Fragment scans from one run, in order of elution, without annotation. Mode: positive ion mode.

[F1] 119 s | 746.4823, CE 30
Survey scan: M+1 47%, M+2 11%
DOMINANT: 599.3179 487.1943 471.2370 415.1744 395.2048 377.1945 339.1432 323.1841 321.1326 267.1233 184.0732 173.0811 92.1045
INTERMEDIATE: 149.0596

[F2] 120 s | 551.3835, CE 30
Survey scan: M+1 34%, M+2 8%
DOMINANT: 59.0612
INTERMEDIATE: 468.1711 406.9928 359.1592 337.6815 301.7137 92.1050 92.1004

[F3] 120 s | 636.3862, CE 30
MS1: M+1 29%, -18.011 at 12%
DOMINANT: 184.0732
INTERMEDIATE: 602.5128 503.9103 486.3961 477.3613 289.1248 279.1403 253.7615 240.7530 175.8677 137.0598 92.1059 92.0891 51.9430

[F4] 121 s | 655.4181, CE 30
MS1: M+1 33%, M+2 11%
DOMINANT: 259.1689
INTERMEDIATE: 203.1067
MINOR: 584.0404 57.0708

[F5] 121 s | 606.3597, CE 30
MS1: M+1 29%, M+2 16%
DOMINANT: 104.1077
INTERMEDIATE: 532.9148 462.5172 271.8529 64.9063 57.0235

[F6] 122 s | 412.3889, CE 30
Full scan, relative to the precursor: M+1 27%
DOMINANT: 59.0612
MINOR: 122.0063 92.1050 92.0997 73.1075 58.9214

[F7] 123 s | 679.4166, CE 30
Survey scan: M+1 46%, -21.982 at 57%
DOMINANT: 679.4171
INTERMEDIATE: 184.0735
MINOR: 299.8876 168.9045 82.0593

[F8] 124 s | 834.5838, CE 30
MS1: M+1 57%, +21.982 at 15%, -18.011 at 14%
DOMINANT: 184.0731
INTERMEDIATE: 86.0970
MINOR: 830.2726 506.8228 463.4617 403.0641 338.1521 76.0902 59.0616

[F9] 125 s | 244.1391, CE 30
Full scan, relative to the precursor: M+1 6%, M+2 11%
DOMINANT: 179.0761 161.0658 142.0348 119.0191
INTERMEDIATE: 184.0818 160.0456 137.0296 124.0248 101.0087
MINOR: 161.0292 119.9603

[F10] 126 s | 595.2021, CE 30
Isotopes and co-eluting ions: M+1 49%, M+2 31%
DOMINANT: 59.0612
INTERMEDIATE: 92.1023
MINOR: 591.9197 496.5872 438.5119 325.8625 311.0151 298.9150 228.7347 138.1627 68.9104

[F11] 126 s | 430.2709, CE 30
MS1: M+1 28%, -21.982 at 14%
DOMINANT: 372.2188 192.0413 174.0310
INTERMEDIATE: 391.3952 387.2196 311.2939 175.0143 173.0321 151.0147 133.0047 104.1099 92.1026 59.0614

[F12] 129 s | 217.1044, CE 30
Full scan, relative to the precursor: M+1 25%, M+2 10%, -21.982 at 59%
DOMINANT: 217.1045
INTERMEDIATE: 194.0099 127.0053

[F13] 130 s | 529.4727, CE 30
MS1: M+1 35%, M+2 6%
DOMINANT: 281.2947
INTERMEDIATE: 175.1120 137.0596 92.1029 57.0707
MINOR: 529.4737 511.4347 59.0611 52.9183

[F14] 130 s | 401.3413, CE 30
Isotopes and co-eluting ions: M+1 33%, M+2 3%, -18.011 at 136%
DOMINANT: 401.3401 383.3288 365.3184 213.9512 95.0859 92.1021 69.0705 59.0612
INTERMEDIATE: 82.9613

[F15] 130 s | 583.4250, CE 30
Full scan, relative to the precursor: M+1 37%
DOMINANT: 92.1032 59.0613
INTERMEDIATE: 556.4314 477.1436 377.1962 89.9376

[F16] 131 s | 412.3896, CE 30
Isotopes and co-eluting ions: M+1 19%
DOMINANT: 59.0612
INTERMEDIATE: 171.5494 138.7651 106.2372 106.2303 105.8422 92.1042 79.6464 66.8551 50.5097

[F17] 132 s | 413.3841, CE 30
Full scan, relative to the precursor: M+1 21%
DOMINANT: 59.0612
INTERMEDIATE: 92.1008
MINOR: 219.5206 177.3530 113.4854 92.5728 90.7479 69.0915 64.4776 54.6665

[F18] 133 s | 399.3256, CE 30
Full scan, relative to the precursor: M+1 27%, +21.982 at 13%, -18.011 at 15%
DOMINANT: 399.3217 116.0709 92.1028 59.0611
INTERMEDIATE: 133.0970

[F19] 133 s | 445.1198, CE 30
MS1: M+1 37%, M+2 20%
DOMINANT: 359.0269 59.0611
INTERMEDIATE: 273.3784 91.0580 54.8051 51.7097

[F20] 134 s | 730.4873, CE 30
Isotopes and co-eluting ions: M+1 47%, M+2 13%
DOMINANT: 471.1966 379.2104 323.1477 184.0735 92.1058
INTERMEDIATE: 505.3524 415.1726 107.0491 92.0999 90.9369

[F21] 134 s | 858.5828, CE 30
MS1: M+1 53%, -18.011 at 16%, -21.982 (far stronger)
DOMINANT: 675.5168 184.0731
INTERMEDIATE: 799.5012 665.7994 582.3076 423.7342 389.1024 289.1940 167.1871 160.0287 108.9215 86.0971

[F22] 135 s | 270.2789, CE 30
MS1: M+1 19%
DOMINANT: 270.2784
INTERMEDIATE: 261.2007 161.1401 92.1032

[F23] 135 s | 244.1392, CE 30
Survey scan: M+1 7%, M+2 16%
DOMINANT: 179.0762 161.0658 142.0348 119.0191
INTERMEDIATE: 184.0810 160.0450 137.0294 101.0088 92.1043
MINOR: 235.9732 143.0552 124.0240 101.9914 75.0125 68.0916 56.9845

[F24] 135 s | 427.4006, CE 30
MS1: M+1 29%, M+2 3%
DOMINANT: 59.0612
INTERMEDIATE: 406.9664 388.7021 315.2261 159.1796

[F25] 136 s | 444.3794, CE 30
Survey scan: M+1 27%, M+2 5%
DOMINANT: 59.0612
INTERMEDIATE: 164.9856 156.0600 147.0226 92.1062 92.1001
MINOR: 342.2830 140.9942

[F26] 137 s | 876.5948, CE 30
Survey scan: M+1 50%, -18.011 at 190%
DOMINANT: 184.0732
INTERMEDIATE: 114.0845 86.0968 75.0212 64.9812

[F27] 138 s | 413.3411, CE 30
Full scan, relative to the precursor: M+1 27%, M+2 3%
DOMINANT: 413.3418 266.0968 192.9856 172.1515 156.1672 59.0612

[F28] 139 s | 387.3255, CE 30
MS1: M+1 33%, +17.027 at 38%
DOMINANT: 387.3258 369.3162 287.9756 92.1025 59.0612
INTERMEDIATE: 240.8453 110.8510 105.0699 83.0179 81.0705

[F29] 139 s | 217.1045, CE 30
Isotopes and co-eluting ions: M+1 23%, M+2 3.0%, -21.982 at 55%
DOMINANT: 217.1045
INTERMEDIATE: 186.9528 168.9741 155.0706 136.0457 133.9886 98.9760 92.1011

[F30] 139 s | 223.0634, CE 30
DOMINANT: 223.0638 149.0231 92.1037
INTERMEDIATE: 169.1214 103.0735

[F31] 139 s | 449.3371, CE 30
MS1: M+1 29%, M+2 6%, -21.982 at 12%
DOMINANT: 59.0613
INTERMEDIATE: 282.6906 194.4177 180.6946 122.6614 119.7001 80.2680 78.7612 71.8256 69.4204 68.0083

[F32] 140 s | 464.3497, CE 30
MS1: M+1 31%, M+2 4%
DOMINANT: 423.3229
INTERMEDIATE: 423.2658 92.1025
MINOR: 454.1385 379.3519 294.3045 156.1965 59.0612 52.0827

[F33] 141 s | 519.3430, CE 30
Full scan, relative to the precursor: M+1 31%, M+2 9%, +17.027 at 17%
DOMINANT: 59.0612
INTERMEDIATE: 405.8773 192.0563 141.1180 128.9062 111.1524
MINOR: 76.9368 54.0181

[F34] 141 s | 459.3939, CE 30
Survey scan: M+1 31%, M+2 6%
DOMINANT: 59.0612
INTERMEDIATE: 92.1013
MINOR: 201.1964 97.9198 70.9407

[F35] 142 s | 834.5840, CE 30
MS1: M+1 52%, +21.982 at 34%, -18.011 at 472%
DOMINANT: 184.0732
INTERMEDIATE: 92.1072 92.1017
MINOR: 590.2071 567.2900 378.2899 217.8896 194.7964 191.9703 142.0136 86.0972

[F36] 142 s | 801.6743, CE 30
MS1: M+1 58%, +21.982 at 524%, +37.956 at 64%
DOMINANT: 401.3398 184.0734 92.1018
INTERMEDIATE: 616.5029 563.7027 538.0719 92.1068 66.0557

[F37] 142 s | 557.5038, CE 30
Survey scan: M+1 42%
DOMINANT: 309.3262
INTERMEDIATE: 383.3292 269.9587 218.7580 175.1115 137.0595 92.1027 59.0612 57.0707

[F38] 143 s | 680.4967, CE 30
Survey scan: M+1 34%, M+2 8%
DOMINANT: 587.4833 455.9834 383.8616 269.7554 267.7712 184.0728
INTERMEDIATE: 93.0436 50.9647

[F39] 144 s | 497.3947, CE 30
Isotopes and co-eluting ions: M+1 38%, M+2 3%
DOMINANT: 59.0613
INTERMEDIATE: 454.0988 388.8097 355.2753 92.1016 64.8907 63.0035

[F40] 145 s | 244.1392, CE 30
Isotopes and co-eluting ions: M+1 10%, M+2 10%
DOMINANT: 179.0760 161.0659 142.0348 137.0293 119.0191
INTERMEDIATE: 184.0805 160.0452 143.0551 124.0250 101.9504 101.0089
MINOR: 169.0858 143.0442 122.1006 108.9334 96.0815

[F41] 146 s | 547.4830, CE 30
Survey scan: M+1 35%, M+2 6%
DOMINANT: 349.8972 299.3040 282.2790 247.2148 234.2319 175.1101 92.1009 59.0612 57.0709
INTERMEDIATE: 60.9800

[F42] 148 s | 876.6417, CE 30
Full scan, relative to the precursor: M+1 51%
DOMINANT: 184.0731
INTERMEDIATE: 92.1057 92.0993
MINOR: 719.2963 366.8346

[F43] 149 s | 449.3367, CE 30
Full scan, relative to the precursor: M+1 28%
DOMINANT: 59.0612

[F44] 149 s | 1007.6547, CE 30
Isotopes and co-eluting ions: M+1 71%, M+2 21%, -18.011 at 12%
DOMINANT: 964.3734 454.1768 444.8339 133.1584 92.1017 79.9943

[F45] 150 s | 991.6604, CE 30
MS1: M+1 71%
DOMINANT: 983.2794 442.4446 92.1025
INTERMEDIATE: 957.0800 938.5060 915.7322 798.2380 775.4849 661.0840 656.4319 648.4916 643.6732 617.6625 572.7281 547.1326 526.1929 499.7858 462.5311 447.9340 441.2970 366.8346 355.8463 353.3482 300.2957 263.2138 241.1031 233.2255 206.8180

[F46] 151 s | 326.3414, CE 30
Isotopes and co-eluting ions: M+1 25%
DOMINANT: 326.3419
MINOR: 286.7983 213.2072

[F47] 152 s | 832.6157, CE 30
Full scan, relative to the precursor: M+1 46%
DOMINANT: 184.0732
INTERMEDIATE: 92.1054
MINOR: 756.5486 718.3243 704.9676 563.0862 110.9168 109.0705 86.0972

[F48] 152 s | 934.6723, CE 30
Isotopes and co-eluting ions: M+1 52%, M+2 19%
DOMINANT: 184.0734
INTERMEDIATE: 650.4568 529.8931 228.9638 203.9187 203.2267 129.1103 86.0971

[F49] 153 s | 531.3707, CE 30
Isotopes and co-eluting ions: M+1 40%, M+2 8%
DOMINANT: 59.0613
INTERMEDIATE: 92.1026
MINOR: 206.2289 65.9299

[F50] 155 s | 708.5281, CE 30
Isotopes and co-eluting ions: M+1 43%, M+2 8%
DOMINANT: 184.0734
INTERMEDIATE: 651.2603 232.7814 188.2140 101.0493 92.1015 68.0216 65.0261

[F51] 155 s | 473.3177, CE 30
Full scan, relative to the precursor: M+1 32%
DOMINANT: 361.1918 59.0613
INTERMEDIATE: 305.1295 145.8283 73.0470 60.0469

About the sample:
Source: Homo sapiens
MS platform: Thermo Q Exactive Orbitrap
Study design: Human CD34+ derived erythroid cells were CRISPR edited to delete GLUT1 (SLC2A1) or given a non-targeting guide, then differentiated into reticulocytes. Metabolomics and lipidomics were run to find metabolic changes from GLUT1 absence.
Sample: material: cultured CD34+-derived reticulocytes; extract: MeOH:MeCN:H2O (5:3:2); method: lipidomics, positive mode
Dataset: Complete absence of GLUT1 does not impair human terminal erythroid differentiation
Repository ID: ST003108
